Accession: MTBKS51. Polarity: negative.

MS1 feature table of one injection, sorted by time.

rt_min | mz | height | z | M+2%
9.46 | 914.362 | 2.0e0 | - | -
9.47 | 199.805 | 3.1e1 | - | -
9.47 | 129.871 | 7.1e0 | - | -
9.47 | 135.894 | 7.1e0 | - | -
9.47 | 128.874 | 6.1e0 | - | -
9.47 | 262.858 | 5.1e0 | - | -
9.47 | 145.865 | 3.0e0 | - | -
9.47 | 655.617 | 2.0e0 | - | -
9.48 | 221.155 | 7.1e0 | - | -
9.49 | 195.811 | 3.8e1 | - | -
9.49 | 174.828 | 2.2e1 | - | -
9.49 | 236.104 | 1.6e1 | - | -
9.49 | 218.863 | 9.1e0 | - | -
9.49 | 142.940 | 3.0e0 | - | -
9.50 | 314.745 | 5.7e0 | - | -
9.50 | 145.925 | 8.1e0 | - | -
9.50 | 187.981 | 3.0e0 | - | -
9.51 | 160.842 | 3.9e1 | - | -
9.51 | 134.888 | 1.8e1 | - | -
9.51 | 117.931 | 1.4e1 | - | -
9.52 | 368.971 | 2.8e1 | - | -
9.52 | 138.868 | 9.1e0 | - | -
9.52 | 161.919 | 4.1e0 | - | -
9.52 | 576.675 | 3.0e0 | - | -
9.54 | 170.832 | 4.1e1 | - | -
9.54 | 178.969 | 8.1e0 | - | -
9.54 | 144.869 | 4.1e0 | - | -
9.54 | 164.889 | 2.0e0 | - | -
9.55 | 405.258 | 7.1e0 | - | -
9.56 | 127.870 | 3.1e1 | - | -
9.56 | 100.927 | 2.0e1 | - | -
9.56 | 103.916 | 1.2e1 | - | -
9.56 | 178.859 | 8.5e0 | - | -
9.56 | 122.897 | 7.1e0 | - | -
9.56 | 144.912 | 6.6e0 | - | -
9.56 | 153.869 | 7.1e0 | - | -
9.57 | 160.841 | 4.6e1 | - | -
9.57 | 157.865 | 8.1e0 | - | -
9.57 | 188.841 | 6.1e0 | - | -
9.57 | 137.891 | 3.0e0 | - | -
